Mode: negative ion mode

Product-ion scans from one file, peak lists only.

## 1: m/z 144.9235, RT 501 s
[115.9209,1000] [144.9235,90]

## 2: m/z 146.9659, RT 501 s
[61.9884,1000] [146.9653,40]

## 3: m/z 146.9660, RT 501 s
[61.9884,1000] [146.9659,214]

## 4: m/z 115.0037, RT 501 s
[71.0140,1000] [115.0039,529]

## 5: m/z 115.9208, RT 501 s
[112.9994,28] [113.9263,53] [115.9208,1000]

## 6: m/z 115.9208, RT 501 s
[99.9258,230] [115.9208,1000]

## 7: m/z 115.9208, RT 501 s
[99.9258,216] [115.9208,1000]

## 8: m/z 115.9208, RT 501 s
[72.0171,8] [99.9258,30] [115.9208,1000]

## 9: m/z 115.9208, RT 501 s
[99.9258,33] [115.9209,1000]

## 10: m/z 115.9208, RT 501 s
[99.9259,35] [115.9208,1000]

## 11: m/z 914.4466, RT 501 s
[914.4466,1000]

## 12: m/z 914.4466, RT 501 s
[152.9960,319] [202.0788,15] [433.2363,82] [827.3661,19] [828.3718,17] [845.3764,25] [914.4473,1000]

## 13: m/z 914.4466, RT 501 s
[152.9962,317] [202.0788,19] [279.2334,13] [433.2364,87] [827.3670,21] [828.3733,20] [845.3752,23] [914.4479,1000]

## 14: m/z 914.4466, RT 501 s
[101.6067,51] [152.9962,357] [433.2365,98] [914.4481,1000]

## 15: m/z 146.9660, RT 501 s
[61.9884,1000] [146.9658,207]

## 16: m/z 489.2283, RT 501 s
[489.2283,1000]

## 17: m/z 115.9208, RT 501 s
[115.9208,1000]

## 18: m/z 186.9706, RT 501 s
[95.0139,1000] [186.9707,445]

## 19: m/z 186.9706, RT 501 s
[95.0139,1000] [186.9707,495]

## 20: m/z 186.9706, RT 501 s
[95.0139,1000] [186.9707,477]

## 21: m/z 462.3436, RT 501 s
[61.9884,1000] [399.3476,185]

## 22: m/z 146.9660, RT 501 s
[61.9884,1000] [146.9659,200]

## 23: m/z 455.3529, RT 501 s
[455.3530,1000]

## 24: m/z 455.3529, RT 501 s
[455.3531,1000]

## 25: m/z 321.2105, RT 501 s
[321.2105,1000]

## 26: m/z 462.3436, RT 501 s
[61.9884,1000] [202.0788,82] [399.3479,218]

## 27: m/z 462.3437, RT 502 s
[61.9884,1000] [202.0788,102] [399.3477,182]

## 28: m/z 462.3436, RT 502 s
[399.3479,727] [400.3511,174] [462.3436,1000]

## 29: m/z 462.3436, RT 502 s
[61.9885,1000] [202.0788,100] [399.3479,274]

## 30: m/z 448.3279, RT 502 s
[61.9885,1000] [72.9932,87] [202.0788,70] [385.3325,409]

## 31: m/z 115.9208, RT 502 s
[99.9259,30] [115.9210,1000]

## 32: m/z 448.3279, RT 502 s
[61.9885,909] [72.9932,57] [202.0788,97] [385.3328,1000]

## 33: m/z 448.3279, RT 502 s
[61.9884,1000] [72.9931,78] [202.0788,55] [385.3323,381]

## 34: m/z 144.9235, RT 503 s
[115.9208,1000] [144.9235,91]

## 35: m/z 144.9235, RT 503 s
[115.9208,1000] [126.9647,44] [144.9235,83]

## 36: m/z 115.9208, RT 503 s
[71.0138,9] [72.0171,11] [73.0294,9] [99.9256,32] [115.9208,1000]

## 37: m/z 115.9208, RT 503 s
[99.9257,29] [115.9208,1000]

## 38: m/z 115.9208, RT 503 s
[99.9257,37] [115.9208,1000]

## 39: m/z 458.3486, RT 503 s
[385.3327,1000]

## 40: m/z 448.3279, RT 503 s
[61.9884,991] [385.3321,1000]

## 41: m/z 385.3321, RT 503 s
[385.3321,1000]

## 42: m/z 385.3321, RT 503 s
[385.3324,1000]

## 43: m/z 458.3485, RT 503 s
[458.3485,1000]

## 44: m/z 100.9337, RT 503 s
[98.9392,54] [100.9337,1000]

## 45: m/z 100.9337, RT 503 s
[73.0295,233] [100.9336,1000]

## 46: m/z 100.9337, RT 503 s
[59.0138,59] [73.0295,99] [100.9336,1000]

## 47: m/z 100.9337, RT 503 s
[57.9934,166] [59.0139,121] [73.0295,194] [100.9336,1000]

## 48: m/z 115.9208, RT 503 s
[71.0138,8] [72.0172,9] [99.9257,35] [115.9208,1000]

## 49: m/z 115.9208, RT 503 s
[72.0172,8] [99.9259,26] [115.9208,1000]

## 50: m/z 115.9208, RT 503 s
[99.9257,33] [115.9208,1000]

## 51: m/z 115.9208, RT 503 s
[99.9258,30] [115.9209,1000]

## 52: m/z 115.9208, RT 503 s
[99.9258,39] [115.9209,1000]

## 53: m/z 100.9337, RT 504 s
[99.9258,578] [100.9259,277] [100.9337,1000] [101.0244,286]

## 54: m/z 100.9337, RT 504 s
[99.9258,928] [100.9259,539] [100.9338,1000] [101.0244,857]

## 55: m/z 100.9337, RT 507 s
[73.0294,66] [100.9336,1000]

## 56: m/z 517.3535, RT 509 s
[517.3535,1000]

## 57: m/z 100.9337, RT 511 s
[57.9934,70] [73.0294,179] [100.9335,1000]

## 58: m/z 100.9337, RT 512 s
[100.9337,1000]

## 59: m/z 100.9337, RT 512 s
[59.0139,94] [73.0295,137] [100.9336,1000]

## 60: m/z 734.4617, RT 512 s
[255.2329,301] [671.4662,1000]

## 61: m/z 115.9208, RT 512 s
[99.9260,243] [115.9210,1000]

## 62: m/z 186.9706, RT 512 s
[95.0139,1000] [186.9707,419]

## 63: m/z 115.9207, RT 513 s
[115.9208,1000]

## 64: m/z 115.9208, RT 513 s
[99.9259,26] [115.9208,1000]

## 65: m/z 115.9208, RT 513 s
[99.9257,34] [115.9208,1000]

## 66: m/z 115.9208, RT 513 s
[99.9259,33] [115.9209,1000]

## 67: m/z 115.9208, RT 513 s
[115.9209,1000]

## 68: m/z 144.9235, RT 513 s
[142.9291,42] [144.9235,1000]

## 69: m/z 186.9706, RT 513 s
[95.0139,562] [186.9707,1000]

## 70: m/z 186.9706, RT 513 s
[95.0139,590] [186.9707,1000]

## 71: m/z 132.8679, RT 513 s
[115.9208,1000] [132.8679,513]

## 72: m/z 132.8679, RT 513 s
[100.9337,76] [115.9209,1000] [132.8680,916]

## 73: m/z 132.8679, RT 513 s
[115.9208,340] [132.8680,1000]

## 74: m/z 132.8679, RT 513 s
[115.9208,426] [132.8680,1000]

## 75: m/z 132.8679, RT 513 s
[115.9208,354] [132.8680,1000]

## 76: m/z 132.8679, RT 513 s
[115.9209,125] [132.8681,1000]

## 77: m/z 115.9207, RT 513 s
[99.9259,33] [115.9208,1000]

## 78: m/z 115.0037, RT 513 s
[71.0139,1000] [115.0037,578]

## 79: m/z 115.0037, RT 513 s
[71.0139,1000] [115.0037,559]

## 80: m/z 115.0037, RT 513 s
[71.0139,1000] [115.0037,509]

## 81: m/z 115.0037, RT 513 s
[71.0139,1000] [115.0037,466]

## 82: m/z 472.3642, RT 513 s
[115.9208,70] [145.9630,47] [202.0788,224] [399.3478,859] [400.3511,232] [462.3437,1000] [463.3470,270] [464.3496,50] [472.3643,45]

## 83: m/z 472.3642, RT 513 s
[72.9930,292] [202.0788,399] [399.3476,1000]

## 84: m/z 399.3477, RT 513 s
[72.9931,276] [399.3476,1000]

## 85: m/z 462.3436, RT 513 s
[61.9885,1000] [72.9931,95] [202.0788,232] [399.3484,412]

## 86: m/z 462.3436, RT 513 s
[61.9885,1000] [399.3481,413]

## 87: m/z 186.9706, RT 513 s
[61.9884,1000] [95.0140,387] [140.9130,635] [186.9705,630]

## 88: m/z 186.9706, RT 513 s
[95.0138,584] [186.9706,1000]

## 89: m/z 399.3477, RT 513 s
[72.9931,93] [399.3481,1000]

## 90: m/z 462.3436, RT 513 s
[61.9884,881] [72.9931,60] [202.0788,181] [399.3478,1000]

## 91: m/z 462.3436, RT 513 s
[61.9884,831] [399.3477,1000]
